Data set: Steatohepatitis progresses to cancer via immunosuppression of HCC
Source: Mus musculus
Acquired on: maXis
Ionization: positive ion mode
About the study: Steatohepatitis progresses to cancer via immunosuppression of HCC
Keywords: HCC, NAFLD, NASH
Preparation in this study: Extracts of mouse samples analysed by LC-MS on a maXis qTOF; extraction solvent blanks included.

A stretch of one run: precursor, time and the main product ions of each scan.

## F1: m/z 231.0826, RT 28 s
ProductMz|int
83.0584|46
84.0777|52
86.0978|146
93.0436|46
125.0734|44
128.0892|40
131.0008|44
131.9265|46
132.1017|213
133.9610|56
161.9437|42
180.0594|44
190.9436|40
202.0144|88
207.0250|46
209.0521|54
224.1001|54
231.0830|1000

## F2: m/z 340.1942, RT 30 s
ProductMz|int
86.0976|389
120.0843|74
132.1019|1000
133.1073|84
136.0774|52
137.0297|29
150.9302|33
159.0258|118
167.0302|33
175.0019|32
175.1156|31
274.0932|38
275.2751|29
276.0954|31
292.0936|44
293.2175|31
331.2179|45
334.0728|29

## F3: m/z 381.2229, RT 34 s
ProductMz|int
126.0546|168
132.1007|237
138.0544|226
139.0583|79
144.0647|322
153.0566|45
168.0648|92
175.1092|42
186.0739|343
196.0640|37
204.0846|1000
205.0916|75
222.0481|44
232.1158|37
250.1277|741
252.1383|54
313.2044|43
379.2771|80

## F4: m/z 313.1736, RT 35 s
ProductMz|int
86.0986|114
123.0433|402
132.1007|753
133.1063|126
136.0774|701
137.0785|151
150.0903|112
165.0547|523
182.0796|1000
183.0853|269
215.1454|114
228.0682|132
248.0925|123
250.1151|100
276.0891|139
294.1046|240
296.1133|560
311.2998|126

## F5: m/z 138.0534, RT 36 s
ProductMz|int
78.9848|189
84.0823|289
90.9498|200
107.0941|455
111.9684|278
120.0077|422
120.0551|211
121.0619|233
138.0498|1000

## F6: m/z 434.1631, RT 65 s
ProductMz|int
111.0996|36
120.0833|45
137.0467|61
144.0705|40
152.0546|58
169.0899|49
173.0551|37
199.0606|38
200.0273|45
247.1544|54
250.1228|47
272.1127|107
370.1735|36
394.1834|37
431.6695|42
432.2420|56
432.2770|87
434.1602|1000

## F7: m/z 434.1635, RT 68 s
ProductMz|int
108.0910|29
147.1136|50
152.0286|30
152.0594|79
167.0687|29
170.0815|32
183.0750|37
248.0427|32
248.1321|35
250.1280|52
272.1097|188
279.0798|37
331.2016|31
348.1435|33
349.1645|34
386.0984|32
432.2833|57
434.1637|1000

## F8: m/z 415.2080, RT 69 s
ProductMz|int
126.0558|248
137.0470|770
138.0537|173
144.0650|264
144.0843|155
166.0856|121
168.0628|101
186.0747|468
203.1436|103
204.0856|972
233.1121|90
250.1260|1000
251.1298|243
272.1056|142
299.3036|124
314.0812|83
339.2179|116
367.2151|88

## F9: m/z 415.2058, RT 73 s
ProductMz|int
84.0464|95
126.0550|448
137.0459|401
138.0475|101
144.0670|239
166.0824|159
167.1056|91
168.0645|172
186.0736|379
187.0788|172
204.0873|821
205.0864|166
250.1255|1000
251.1296|209
272.1053|88
357.2316|127
389.0625|121
413.2512|119

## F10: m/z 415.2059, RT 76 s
ProductMz|int
120.0694|82
126.0533|182
137.0443|316
143.1153|73
166.0888|206
186.0758|378
189.1269|75
204.0881|265
205.0879|137
250.1273|1000
251.1357|75
255.0529|73
264.7963|75
312.1699|88
321.2115|88
337.1888|90
339.2218|76
413.2597|118

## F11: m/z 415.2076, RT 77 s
ProductMz|int
99.9851|116
115.0881|128
117.0547|124
126.0515|624
127.0578|132
137.0452|784
138.0518|208
144.0645|168
148.0781|140
168.0662|176
186.0737|528
204.0839|1000
205.0878|200
250.1246|640
252.1222|168
268.1358|136
301.1333|124
357.2284|140

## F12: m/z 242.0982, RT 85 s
ProductMz|int
85.0843|57
86.1017|81
99.0459|139
116.0869|69
120.0794|86
127.0504|1000
128.0526|57
132.1005|182
138.0145|93
141.0683|62
166.0838|117
186.0782|67
197.1265|72
209.1131|72
212.1200|74
226.0799|57
234.1230|60
242.0963|715

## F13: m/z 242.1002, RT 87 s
ProductMz|int
84.0465|97
102.0233|80
117.0549|235
117.1243|69
127.0499|1000
131.0890|63
133.0328|73
137.0565|105
147.1135|164
161.0462|61
173.9876|61
202.1140|61
204.0885|67
211.0585|65
218.9795|61
224.0869|67
226.1110|67
242.0969|719

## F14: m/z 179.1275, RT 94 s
ProductMz|int
84.0831|146
86.0977|1000
91.0566|163
120.0499|94
129.1013|372
130.0632|249
130.0846|56
131.0757|59
132.0845|197
136.0741|61
143.0734|176
144.0777|52
147.1169|161
159.0918|134
165.1354|67
175.1090|54
177.0062|84
179.1271|1000

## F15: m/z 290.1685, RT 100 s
ProductMz|int
86.0974|784
113.0680|213
116.0719|281
120.0796|310
130.0889|258
131.0809|832
132.0975|745
136.0605|455
136.0783|210
143.1196|197
152.0578|342
159.0764|1000
171.1107|203
173.1261|316
175.1135|197
272.1563|513
288.1997|213
290.1653|616

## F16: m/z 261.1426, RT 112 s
ProductMz|int
84.0451|418
84.0828|1000
86.0965|836
87.1010|433
116.0700|926
120.0800|553
129.1025|769
130.1033|425
132.1012|485
136.0767|888
147.1133|560
150.0637|493
175.1186|485
233.1259|396
243.1311|918
244.1381|575
245.1269|448
252.1191|650

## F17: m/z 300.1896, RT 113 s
ProductMz|int
84.0825|60
86.0966|177
104.0577|67
116.0715|76
130.0873|63
136.0574|57
141.1032|193
145.0289|75
163.0409|376
169.0930|259
170.0949|90
187.1046|61
223.0978|63
229.1549|570
230.1532|105
241.1100|76
298.1790|91
300.1864|1000

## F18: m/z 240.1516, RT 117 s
ProductMz|int
84.0828|232
86.0968|278
98.0607|252
110.0726|244
116.0706|356
120.0784|232
129.0999|159
132.0771|139
195.1113|165
197.1269|148
198.1197|154
223.1593|136
224.0940|186
224.1438|133
229.0635|148
232.1431|165
235.1204|183
240.1510|1000

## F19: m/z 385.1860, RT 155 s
ProductMz|int
86.0967|76
116.0720|100
123.0551|214
127.0866|64
136.0740|34
155.0818|152
215.1366|40
231.1675|41
240.1690|95
256.1604|36
263.1383|216
268.1647|188
269.1682|70
286.1783|35
383.1270|64
383.1776|41
383.2245|206
385.1864|1000

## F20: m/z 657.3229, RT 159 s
ProductMz|int
136.0773|72
159.0902|88
193.1295|80
213.1245|69
215.1390|172
314.1604|116
345.1359|71
351.1485|69
427.2480|115
556.2752|181
557.2761|104
558.2645|69
595.3301|115
596.3221|125
654.3357|86
654.3838|112
655.3837|99
657.3237|1000

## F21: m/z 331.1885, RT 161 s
ProductMz|int
86.0983|266
116.0701|428
117.0735|251
120.0811|350
157.1045|186
169.1007|153
195.1163|150
207.1281|165
209.1414|186
230.1562|186
267.1732|207
270.1581|189
285.1460|362
287.2004|186
297.1937|171
315.1759|168
329.1680|204
331.1900|1000

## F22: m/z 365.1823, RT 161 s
ProductMz|int
86.0984|421
110.0702|356
116.0717|332
120.0815|1000
121.0858|264
136.0773|518
152.0683|253
194.0753|332
219.1493|256
247.1473|251
248.1454|412
250.1198|259
304.1544|504
345.1459|251
346.1816|269
363.1458|269
363.2039|483
365.1801|588

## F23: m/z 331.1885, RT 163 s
ProductMz|int
84.0805|284
86.0971|271
110.0708|175
116.0719|428
156.0943|202
170.0841|195
175.0810|216
202.1209|192
214.1257|223
215.1423|349
216.1140|243
221.0923|185
233.1265|182
265.1608|216
284.1758|182
313.1738|305
329.2062|476
331.1878|1000

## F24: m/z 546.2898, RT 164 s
ProductMz|int
116.0727|239
120.0783|221
136.0757|257
157.0962|147
174.0867|156
213.1272|272
215.1392|647
217.1260|279
233.1275|404
245.1355|208
261.1162|259
302.1753|212
376.1833|567
543.3036|288
543.7648|170
544.2757|371
544.3094|308
546.2960|1000

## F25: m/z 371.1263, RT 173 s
ProductMz|int
86.0978|135
116.0703|55
120.0822|120
136.0741|64
140.0688|51
147.1151|46
148.0748|277
166.0856|1000
167.0877|99
215.1329|50
228.0346|78
254.1560|55
255.1715|44
273.1607|70
291.1677|460
292.1742|103
369.1905|45
369.2220|46

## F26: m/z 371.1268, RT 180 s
ProductMz|int
86.0978|62
116.0719|103
129.1044|74
136.0770|85
148.0758|310
150.0904|70
151.0831|59
166.0868|1000
168.1010|369
215.1370|93
227.0669|61
255.1628|107
273.1561|119
291.1682|506
292.1678|99
293.1859|195
354.1684|60
369.1837|89

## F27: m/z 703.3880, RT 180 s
ProductMz|int
136.0739|83
158.0958|76
169.1328|88
199.1009|77
213.1219|130
216.0895|73
219.1098|74
221.1282|103
231.1349|176
232.1348|75
235.1447|90
296.1969|87
344.1688|81
376.1869|98
427.2004|80
587.2136|74
701.3177|99
703.3898|1000

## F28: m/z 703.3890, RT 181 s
ProductMz|int
209.1255|99
213.1238|114
229.1511|124
231.1313|312
233.1634|92
261.1588|89
319.1625|153
358.1888|99
360.1917|93
397.1050|111
398.1110|99
404.2150|130
492.2253|87
683.2575|95
700.2666|130
701.3755|163
701.8723|106
703.3875|1000

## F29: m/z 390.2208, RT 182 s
ProductMz|int
87.0570|301
104.0522|642
116.0716|1000
120.0791|832
126.0572|370
131.0840|324
147.1126|312
151.1151|329
177.0968|416
180.0984|485
213.1212|422
217.1337|566
246.1313|318
247.1359|393
273.1216|514
275.1133|324
275.1439|399
304.1674|381

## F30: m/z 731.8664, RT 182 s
ProductMz|int
101.0719|229
120.0782|236
136.0756|800
180.0993|550
185.0889|246
229.1521|300
231.0758|221
231.1067|218
262.1389|368
303.1704|711
328.2222|250
349.2220|279
378.1976|925
385.1493|289
728.3499|257
728.4203|246
730.2245|225
731.8602|1000
